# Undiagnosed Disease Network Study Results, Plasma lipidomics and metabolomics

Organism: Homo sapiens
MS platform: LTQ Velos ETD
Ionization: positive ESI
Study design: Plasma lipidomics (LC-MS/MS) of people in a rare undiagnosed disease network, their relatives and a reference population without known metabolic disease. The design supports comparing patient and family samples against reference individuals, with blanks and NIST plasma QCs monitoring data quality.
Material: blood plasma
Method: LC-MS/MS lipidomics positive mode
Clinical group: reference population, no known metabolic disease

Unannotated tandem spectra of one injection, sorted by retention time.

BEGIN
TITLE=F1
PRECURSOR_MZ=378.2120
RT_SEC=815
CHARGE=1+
361.117 | 100%
360.269 | 93%
99.134 | 59%
115.061 | 59%
248.165 | 53%
157.075 | 52%
113.114 | 49%
97.056 | 43%
101.081 | 37%
111.079 | 30%
343.285 | 27%
141.061 | 26%
231.126 | 25%
318.285 | 24%
123.120 | 22%
85.119 | 21%
142.180 | 19%
332.408 | 18%
95.106 | 16%
155.010 | 15%
319.095 | 14%
317.378 | 14%
131.074 | 13%
301.105 | 11%
158.992 | 11%
363.151 | 10%
327.278 | 10%
320.125 | 9%
342.066 | 9%
143.101 | 9%
311.367 | 8%
264.233 | 8%
232.290 | 7%
334.200 | 7%
350.224 | 7%
243.206 | 7%
END

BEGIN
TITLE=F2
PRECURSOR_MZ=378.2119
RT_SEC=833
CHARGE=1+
360.311 | 100%
361.183 | 76%
99.057 | 66%
115.081 | 45%
113.004 | 33%
97.099 | 30%
157.158 | 29%
248.231 | 28%
141.098 | 27%
318.255 | 19%
101.130 | 18%
123.045 | 16%
342.381 | 13%
343.262 | 12%
359.384 | 12%
137.110 | 11%
196.833 | 8%
332.344 | 7%
93.114 | 7%
350.261 | 7%
369.245 | 6%
159.135 | 6%
195.165 | 6%
290.279 | 6%
287.091 | 6%
320.249 | 6%
301.317 | 5%
348.737 | 5%
153.129 | 5%
319.342 | 5%
289.288 | 5%
139.095 | 5%
255.199 | 5%
304.268 | 5%
181.159 | 4%
201.218 | 4%
END

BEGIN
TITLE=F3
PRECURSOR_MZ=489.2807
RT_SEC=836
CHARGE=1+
471.322 | 100%
472.248 | 62%
480.804 | 57%
433.234 | 36%
429.272 | 27%
317.167 | 25%
377.249 | 24%
431.249 | 18%
401.285 | 18%
453.338 | 13%
454.227 | 12%
445.383 | 10%
415.332 | 9%
359.231 | 9%
443.251 | 9%
470.396 | 9%
123.102 | 8%
299.180 | 6%
329.164 | 6%
255.102 | 6%
327.226 | 6%
389.387 | 6%
444.453 | 6%
447.416 | 6%
305.231 | 5%
169.153 | 5%
461.310 | 5%
345.309 | 5%
193.191 | 5%
403.191 | 5%
379.165 | 5%
413.324 | 5%
351.309 | 5%
281.152 | 4%
391.045 | 4%
477.906 | 4%
END

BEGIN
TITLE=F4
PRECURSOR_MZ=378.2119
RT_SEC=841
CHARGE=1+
360.257 | 100%
361.192 | 81%
99.070 | 57%
115.084 | 46%
157.059 | 46%
97.085 | 41%
141.163 | 28%
248.215 | 28%
113.010 | 27%
111.084 | 27%
318.221 | 21%
123.084 | 16%
343.198 | 14%
359.357 | 14%
155.131 | 13%
171.167 | 12%
142.101 | 11%
159.148 | 10%
320.258 | 10%
290.258 | 10%
109.148 | 10%
185.184 | 9%
151.099 | 9%
336.176 | 9%
332.310 | 9%
231.153 | 9%
125.060 | 8%
363.207 | 7%
149.188 | 7%
143.090 | 7%
139.032 | 7%
177.160 | 7%
227.169 | 6%
264.260 | 6%
347.712 | 6%
289.216 | 6%
END

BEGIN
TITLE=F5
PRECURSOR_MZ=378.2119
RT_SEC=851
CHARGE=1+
360.153 | 100%
361.220 | 90%
113.114 | 47%
99.122 | 46%
115.146 | 46%
248.159 | 31%
141.109 | 29%
318.261 | 26%
157.139 | 25%
111.069 | 21%
101.117 | 20%
123.082 | 18%
343.348 | 15%
137.143 | 14%
142.150 | 14%
114.086 | 13%
155.138 | 12%
171.180 | 12%
195.119 | 10%
190.942 | 8%
290.318 | 7%
303.231 | 7%
132.173 | 7%
153.147 | 7%
131.172 | 7%
326.936 | 7%
139.134 | 6%
304.239 | 6%
287.309 | 6%
315.252 | 6%
320.306 | 5%
121.135 | 5%
246.224 | 5%
231.136 | 5%
309.315 | 5%
124.088 | 5%
END

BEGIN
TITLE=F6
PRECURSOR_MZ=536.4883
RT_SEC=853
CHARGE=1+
239.149 | 100%
133.086 | 95%
177.112 | 21%
151.096 | 11%
195.123 | 11%
379.305 | 4%
END

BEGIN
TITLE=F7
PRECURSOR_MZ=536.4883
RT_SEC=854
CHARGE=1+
379.335 | 100%
239.180 | 37%
519.524 | 35%
518.898 | 13%
133.063 | 5%
END

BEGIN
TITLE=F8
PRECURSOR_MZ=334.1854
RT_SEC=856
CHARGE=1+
317.173 | 100%
316.224 | 80%
101.074 | 36%
169.103 | 29%
97.094 | 29%
115.129 | 25%
171.071 | 25%
215.275 | 23%
149.149 | 23%
274.230 | 23%
299.109 | 22%
109.131 | 22%
113.097 | 21%
157.172 | 19%
204.170 | 17%
155.079 | 14%
167.069 | 12%
125.124 | 11%
139.104 | 10%
220.162 | 10%
276.271 | 10%
292.251 | 10%
145.055 | 8%
111.142 | 7%
203.218 | 7%
271.120 | 7%
187.098 | 6%
141.177 | 6%
278.202 | 6%
131.066 | 5%
177.173 | 5%
180.038 | 5%
257.279 | 5%
306.364 | 5%
201.166 | 4%
173.163 | 4%
END

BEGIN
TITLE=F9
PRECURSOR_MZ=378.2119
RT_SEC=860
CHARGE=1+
360.268 | 100%
99.064 | 54%
361.148 | 51%
114.102 | 49%
115.131 | 36%
113.076 | 33%
248.152 | 27%
123.131 | 23%
111.069 | 22%
157.132 | 22%
141.120 | 19%
101.122 | 16%
343.165 | 14%
95.130 | 12%
359.401 | 12%
318.172 | 11%
137.159 | 10%
194.965 | 10%
171.163 | 9%
96.135 | 8%
332.301 | 8%
336.373 | 7%
319.282 | 7%
142.173 | 7%
311.300 | 7%
139.178 | 6%
320.217 | 6%
342.146 | 6%
125.124 | 6%
231.205 | 5%
290.222 | 5%
109.085 | 5%
173.152 | 5%
327.132 | 5%
304.204 | 5%
280.050 | 5%
END

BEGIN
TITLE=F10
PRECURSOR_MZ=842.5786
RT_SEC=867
824.666 | 100%
702.504 | 70%
825.639 | 45%
783.564 | 38%
806.557 | 29%
712.407 | 29%
807.560 | 26%
782.625 | 25%
784.584 | 22%
754.426 | 21%
823.721 | 16%
827.143 | 16%
626.406 | 15%
766.522 | 15%
722.579 | 15%
662.478 | 13%
540.411 | 13%
423.254 | 13%
799.207 | 13%
689.857 | 12%
736.643 | 12%
479.211 | 12%
781.694 | 12%
638.453 | 11%
757.448 | 11%
779.423 | 10%
748.352 | 10%
425.333 | 10%
251.014 | 10%
526.429 | 10%
564.127 | 9%
335.181 | 9%
482.295 | 9%
322.953 | 9%
470.361 | 9%
753.454 | 9%
END

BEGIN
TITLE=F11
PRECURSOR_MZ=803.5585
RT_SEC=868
219.174 | 100%
220.178 | 73%
221.180 | 19%
655.888 | 4%
184.074 | 4%
END

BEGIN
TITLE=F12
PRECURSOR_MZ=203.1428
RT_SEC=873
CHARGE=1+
175.159 | 100%
185.051 | 75%
143.132 | 75%
161.172 | 53%
147.045 | 24%
159.128 | 20%
162.076 | 15%
129.157 | 11%
169.158 | 7%
119.132 | 7%
184.212 | 7%
END

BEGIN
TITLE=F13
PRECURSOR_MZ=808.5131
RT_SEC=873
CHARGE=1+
808.516 | 100%
370.174 | 57%
589.345 | 42%
371.177 | 41%
152.007 | 27%
588.342 | 17%
219.175 | 16%
241.157 | 14%
590.348 | 10%
220.178 | 8%
242.160 | 8%
372.180 | 5%
END

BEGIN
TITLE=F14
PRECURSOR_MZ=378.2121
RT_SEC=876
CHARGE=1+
360.281 | 100%
361.148 | 58%
157.063 | 36%
97.049 | 35%
115.120 | 32%
248.249 | 31%
141.025 | 30%
113.054 | 27%
318.093 | 23%
111.095 | 21%
101.052 | 20%
359.410 | 20%
343.224 | 18%
155.135 | 15%
95.125 | 14%
342.341 | 12%
231.014 | 12%
334.346 | 11%
320.201 | 10%
195.222 | 10%
332.387 | 8%
290.225 | 8%
139.125 | 8%
177.210 | 7%
142.103 | 6%
131.120 | 6%
315.154 | 6%
197.161 | 6%
127.164 | 6%
301.325 | 6%
201.175 | 6%
171.160 | 6%
83.115 | 5%
286.258 | 5%
151.195 | 5%
137.043 | 5%
END

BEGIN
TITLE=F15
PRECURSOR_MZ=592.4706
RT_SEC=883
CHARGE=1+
592.478 | 100%
574.546 | 29%
575.400 | 20%
557.314 | 8%
583.885 | 8%
573.575 | 7%
515.336 | 7%
532.349 | 6%
534.353 | 6%
462.337 | 5%
184.065 | 4%
536.364 | 4%
533.539 | 3%
504.230 | 3%
547.422 | 3%
419.151 | 3%
580.380 | 3%
461.410 | 2%
530.490 | 2%
556.314 | 2%
546.497 | 2%
404.222 | 2%
539.419 | 2%
284.831 | 2%
548.302 | 2%
516.449 | 2%
385.215 | 2%
157.178 | 2%
181.163 | 2%
517.244 | 2%
476.465 | 2%
417.297 | 2%
361.194 | 2%
248.282 | 1%
232.170 | 1%
392.378 | 1%
END

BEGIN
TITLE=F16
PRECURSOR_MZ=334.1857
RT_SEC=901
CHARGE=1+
317.189 | 100%
316.259 | 72%
171.218 | 25%
97.125 | 24%
157.139 | 19%
169.091 | 17%
115.150 | 16%
215.259 | 14%
149.142 | 14%
299.275 | 14%
167.172 | 12%
274.287 | 12%
123.131 | 12%
111.099 | 10%
131.168 | 9%
288.335 | 8%
298.329 | 8%
271.106 | 8%
306.325 | 8%
143.161 | 8%
124.884 | 7%
257.129 | 7%
95.129 | 7%
187.076 | 5%
272.331 | 5%
292.320 | 5%
320.336 | 5%
243.090 | 5%
127.131 | 4%
225.112 | 4%
183.166 | 4%
END

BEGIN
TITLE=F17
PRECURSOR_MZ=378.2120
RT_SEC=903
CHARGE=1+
360.287 | 100%
99.074 | 68%
361.233 | 57%
115.029 | 45%
157.142 | 37%
97.096 | 36%
141.109 | 31%
113.144 | 31%
318.089 | 31%
248.130 | 30%
101.109 | 28%
343.196 | 20%
359.337 | 18%
139.175 | 16%
111.107 | 15%
332.266 | 14%
342.384 | 12%
319.181 | 10%
159.188 | 10%
304.330 | 10%
127.125 | 8%
142.071 | 8%
190.188 | 8%
109.150 | 7%
195.208 | 7%
290.268 | 7%
315.026 | 6%
149.157 | 6%
131.117 | 6%
231.124 | 6%
327.209 | 6%
321.104 | 6%
125.138 | 6%
311.287 | 6%
124.060 | 6%
264.101 | 6%
END

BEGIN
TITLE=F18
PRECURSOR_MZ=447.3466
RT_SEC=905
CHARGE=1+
141.122 | 100%
290.126 | 78%
308.164 | 77%
289.056 | 47%
142.154 | 45%
85.096 | 42%
307.172 | 38%
99.072 | 36%
431.238 | 28%
430.386 | 17%
318.263 | 13%
86.095 | 13%
169.105 | 10%
100.083 | 9%
413.262 | 8%
148.972 | 7%
167.092 | 6%
123.108 | 5%
115.123 | 5%
83.120 | 5%
403.351 | 4%
157.070 | 4%
371.201 | 4%
113.088 | 4%
END

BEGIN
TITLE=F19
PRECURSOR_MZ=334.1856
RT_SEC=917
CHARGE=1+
317.229 | 100%
316.247 | 92%
101.134 | 27%
97.102 | 26%
215.186 | 25%
169.123 | 24%
271.218 | 23%
113.089 | 21%
171.072 | 20%
115.124 | 20%
157.158 | 18%
299.231 | 17%
99.136 | 14%
274.269 | 14%
122.997 | 14%
167.101 | 13%
306.144 | 12%
149.076 | 12%
143.100 | 10%
153.110 | 9%
292.213 | 8%
290.284 | 7%
202.766 | 7%
131.129 | 6%
125.127 | 6%
155.166 | 5%
233.241 | 5%
259.198 | 4%
END

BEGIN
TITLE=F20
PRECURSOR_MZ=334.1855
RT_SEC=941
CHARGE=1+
317.181 | 100%
316.248 | 71%
169.074 | 29%
215.162 | 26%
113.122 | 25%
157.121 | 24%
115.054 | 24%
274.267 | 23%
149.062 | 22%
101.032 | 20%
123.148 | 19%
167.174 | 16%
99.118 | 15%
153.121 | 10%
204.179 | 10%
109.074 | 10%
257.256 | 8%
299.302 | 8%
306.252 | 8%
187.166 | 8%
199.253 | 7%
250.243 | 7%
127.159 | 7%
141.110 | 7%
111.140 | 7%
131.077 | 7%
164.192 | 6%
292.309 | 6%
289.221 | 6%
125.088 | 5%
139.126 | 5%
178.173 | 4%
202.225 | 4%
272.300 | 4%
256.259 | 4%
159.117 | 4%
END

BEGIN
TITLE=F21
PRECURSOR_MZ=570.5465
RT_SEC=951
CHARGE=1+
272.332 | 100%
514.317 | 65%
225.241 | 42%
328.342 | 16%
496.589 | 14%
553.473 | 12%
513.223 | 10%
135.123 | 8%
458.338 | 5%
149.133 | 5%
137.133 | 4%
END

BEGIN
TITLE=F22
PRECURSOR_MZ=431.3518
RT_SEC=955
167.070 | 100%
431.348 | 68%
165.091 | 28%
207.102 | 20%
166.095 | 17%
193.086 | 14%
221.117 | 13%
413.341 | 10%
151.076 | 10%
177.091 | 7%
235.133 | 7%
179.071 | 7%
203.107 | 7%
181.086 | 6%
217.122 | 6%
165.055 | 5%
403.356 | 5%
191.107 | 5%
205.123 | 5%
END

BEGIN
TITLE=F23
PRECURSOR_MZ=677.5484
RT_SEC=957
184.073 | 100%
185.077 | 27%
186.078 | 11%
END

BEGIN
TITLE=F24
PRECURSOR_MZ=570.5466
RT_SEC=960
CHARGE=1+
225.216 | 100%
328.394 | 39%
496.588 | 31%
135.139 | 18%
514.442 | 17%
END

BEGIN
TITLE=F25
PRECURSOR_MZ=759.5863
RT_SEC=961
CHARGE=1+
700.552 | 100%
741.600 | 93%
699.587 | 83%
701.461 | 75%
629.485 | 71%
742.531 | 44%
281.068 | 42%
504.172 | 42%
503.218 | 39%
429.179 | 31%
571.558 | 28%
685.438 | 27%
618.640 | 25%
724.533 | 25%
683.054 | 24%
572.604 | 24%
184.151 | 21%
283.162 | 21%
729.931 | 20%
497.256 | 20%
282.045 | 19%
430.225 | 19%
455.390 | 18%
369.344 | 18%
655.482 | 18%
483.339 | 17%
671.667 | 17%
499.308 | 17%
385.258 | 16%
698.924 | 16%
355.213 | 16%
485.410 | 15%
513.088 | 15%
515.327 | 15%
740.946 | 14%
585.412 | 14%
END

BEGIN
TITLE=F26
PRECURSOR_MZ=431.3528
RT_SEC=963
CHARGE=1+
167.052 | 100%
413.368 | 71%
165.080 | 66%
166.081 | 56%
431.355 | 41%
403.339 | 36%
207.075 | 29%
205.110 | 16%
221.087 | 15%
402.294 | 15%
412.393 | 14%
206.140 | 13%
191.134 | 8%
163.191 | 8%
193.139 | 8%
311.309 | 8%
164.144 | 8%
291.320 | 8%
235.208 | 7%
203.082 | 7%
177.137 | 6%
181.064 | 6%
220.182 | 6%
179.105 | 6%
305.264 | 6%
219.231 | 6%
151.055 | 5%
385.369 | 5%
304.301 | 4%
217.071 | 4%
192.172 | 4%
234.290 | 4%
175.139 | 4%
END

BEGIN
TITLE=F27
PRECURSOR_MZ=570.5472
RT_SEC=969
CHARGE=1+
272.316 | 100%
225.234 | 43%
553.469 | 24%
254.288 | 20%
496.592 | 14%
135.175 | 7%
552.571 | 7%
123.137 | 4%
END

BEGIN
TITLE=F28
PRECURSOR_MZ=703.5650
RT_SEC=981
184.066 | 100%
185.050 | 26%
685.602 | 11%
186.050 | 7%
684.615 | 7%
END

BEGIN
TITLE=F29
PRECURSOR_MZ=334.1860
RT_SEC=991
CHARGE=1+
317.110 | 100%
316.200 | 54%
171.126 | 30%
97.056 | 29%
101.099 | 28%
169.100 | 23%
215.145 | 21%
167.113 | 19%
111.099 | 18%
149.070 | 16%
274.234 | 15%
299.116 | 14%
113.103 | 12%
99.044 | 11%
141.140 | 10%
123.085 | 10%
157.121 | 10%
204.184 | 9%
276.339 | 9%
131.136 | 7%
165.119 | 7%
183.136 | 6%
125.145 | 6%
187.142 | 6%
298.089 | 6%
127.128 | 6%
155.168 | 5%
257.263 | 5%
139.053 | 5%
243.149 | 5%
288.164 | 5%
292.236 | 5%
203.176 | 4%
164.123 | 4%
197.177 | 4%
255.014 | 4%
END

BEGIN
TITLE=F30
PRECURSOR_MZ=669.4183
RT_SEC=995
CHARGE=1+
611.318 | 100%
539.354 | 50%
651.493 | 37%
311.216 | 36%
609.354 | 31%
283.324 | 29%
581.303 | 29%
425.243 | 28%
481.265 | 23%
309.008 | 23%
351.288 | 21%
423.307 | 18%
367.201 | 17%
652.530 | 16%
595.403 | 16%
625.219 | 15%
435.815 | 15%
439.220 | 15%
411.193 | 15%
531.516 | 13%
437.120 | 13%
293.216 | 13%
281.141 | 12%
633.524 | 12%
409.163 | 12%
650.819 | 12%
295.174 | 11%
569.404 | 11%
497.303 | 10%
441.318 | 10%
383.174 | 10%
253.172 | 10%
479.358 | 10%
597.484 | 10%
379.218 | 10%
483.376 | 10%
END

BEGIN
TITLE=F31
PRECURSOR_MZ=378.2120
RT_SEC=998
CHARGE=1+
360.308 | 100%
361.145 | 90%
99.107 | 50%
157.066 | 40%
115.081 | 36%
97.113 | 36%
113.111 | 35%
111.093 | 31%
123.051 | 28%
248.176 | 28%
318.187 | 23%
140.987 | 22%
101.131 | 21%
343.223 | 16%
319.182 | 14%
95.102 | 14%
320.145 | 13%
85.048 | 13%
315.206 | 11%
142.134 | 11%
125.067 | 11%
342.320 | 9%
137.108 | 9%
289.252 | 9%
262.211 | 8%
304.267 | 8%
131.161 | 8%
139.108 | 8%
171.125 | 7%
232.044 | 7%
334.383 | 7%
363.225 | 7%
165.189 | 6%
287.112 | 6%
332.300 | 6%
329.225 | 6%
END

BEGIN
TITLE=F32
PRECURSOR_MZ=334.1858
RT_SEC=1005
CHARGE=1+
317.151 | 100%
316.281 | 70%
101.075 | 28%
299.238 | 25%
113.118 | 24%
99.112 | 24%
115.095 | 24%
274.250 | 23%
169.169 | 23%
171.195 | 22%
157.157 | 16%
109.145 | 15%
167.096 | 13%
148.979 | 12%
257.283 | 12%
131.138 | 12%
123.015 | 12%
215.259 | 12%
111.115 | 11%
298.240 | 11%
141.184 | 10%
290.353 | 8%
127.094 | 7%
283.259 | 7%
292.180 | 7%
155.147 | 6%
271.152 | 6%
180.060 | 6%
204.236 | 5%
202.200 | 5%
145.188 | 5%
278.195 | 5%
200.842 | 5%
267.210 | 4%
95.131 | 4%
203.246 | 4%
END

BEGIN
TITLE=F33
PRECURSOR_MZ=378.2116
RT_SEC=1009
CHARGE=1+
360.336 | 100%
361.290 | 55%
99.073 | 51%
113.092 | 26%
141.085 | 26%
111.055 | 25%
248.206 | 24%
157.078 | 22%
318.300 | 21%
343.197 | 16%
142.190 | 15%
155.095 | 14%
137.075 | 13%
359.372 | 12%
171.135 | 11%
290.222 | 10%
191.146 | 9%
95.118 | 9%
169.113 | 9%
85.070 | 8%
320.202 | 8%
125.120 | 7%
315.326 | 7%
289.179 | 6%
231.009 | 6%
124.145 | 6%
131.041 | 6%
342.389 | 6%
332.320 | 6%
222.041 | 6%
183.216 | 6%
304.172 | 5%
276.276 | 5%
363.220 | 5%
151.121 | 5%
319.176 | 5%
END

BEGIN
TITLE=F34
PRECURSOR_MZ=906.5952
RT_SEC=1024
627.644 | 100%
628.698 | 20%
888.568 | 11%
889.758 | 9%
341.328 | 8%
429.171 | 4%
END

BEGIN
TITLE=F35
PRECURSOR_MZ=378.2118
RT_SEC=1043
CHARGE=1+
360.346 | 100%
361.274 | 92%
99.089 | 49%
97.084 | 47%
115.077 | 44%
123.035 | 37%
157.150 | 34%
359.364 | 33%
248.221 | 31%
318.221 | 27%
343.260 | 26%
141.161 | 25%
155.155 | 18%
111.131 | 18%
290.159 | 16%
311.190 | 15%
125.104 | 14%
159.122 | 14%
332.298 | 12%
342.193 | 12%
121.128 | 12%
231.185 | 11%
171.147 | 9%
320.219 | 9%
350.122 | 9%
369.700 | 9%
289.205 | 9%
315.253 | 8%
167.207 | 8%
319.263 | 8%
333.354 | 8%
221.218 | 8%
153.044 | 7%
138.160 | 7%
164.910 | 7%
336.324 | 7%
END

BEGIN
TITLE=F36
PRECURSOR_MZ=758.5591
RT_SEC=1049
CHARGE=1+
184.073 | 100%
185.077 | 22%
758.568 | 12%
186.078 | 9%
END

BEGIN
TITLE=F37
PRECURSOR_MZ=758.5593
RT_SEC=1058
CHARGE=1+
184.049 | 100%
185.061 | 21%
186.068 | 5%
END

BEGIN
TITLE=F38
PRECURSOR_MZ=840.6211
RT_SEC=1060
782.663 | 100%
781.625 | 41%
655.750 | 33%
780.719 | 27%
822.663 | 26%
502.419 | 25%
808.761 | 22%
657.660 | 17%
823.634 | 13%
804.811 | 13%
805.688 | 12%
654.636 | 10%
794.626 | 9%
820.708 | 8%
500.418 | 8%
742.645 | 8%
755.662 | 8%
811.130 | 8%
796.880 | 7%
658.545 | 7%
625.406 | 6%
710.463 | 5%
752.538 | 4%
825.960 | 4%
584.553 | 4%
756.629 | 4%
667.527 | 4%
746.460 | 4%
724.715 | 4%
END

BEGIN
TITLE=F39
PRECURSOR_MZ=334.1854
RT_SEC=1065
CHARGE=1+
317.255 | 100%
316.269 | 76%
215.132 | 37%
97.098 | 31%
113.045 | 27%
101.061 | 26%
148.988 | 25%
157.157 | 19%
115.057 | 18%
169.145 | 16%
171.131 | 16%
299.212 | 16%
274.172 | 13%
111.087 | 12%
167.196 | 12%
123.118 | 12%
99.044 | 11%
276.236 | 9%
203.115 | 8%
292.042 | 8%
306.320 | 7%
290.162 | 7%
131.101 | 7%
202.228 | 6%
271.178 | 6%
121.124 | 5%
259.297 | 4%
258.316 | 4%
187.065 | 4%
246.251 | 4%
END

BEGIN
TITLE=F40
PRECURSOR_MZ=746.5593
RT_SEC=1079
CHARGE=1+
184.060 | 100%
185.057 | 25%
186.037 | 7%
622.585 | 5%
END
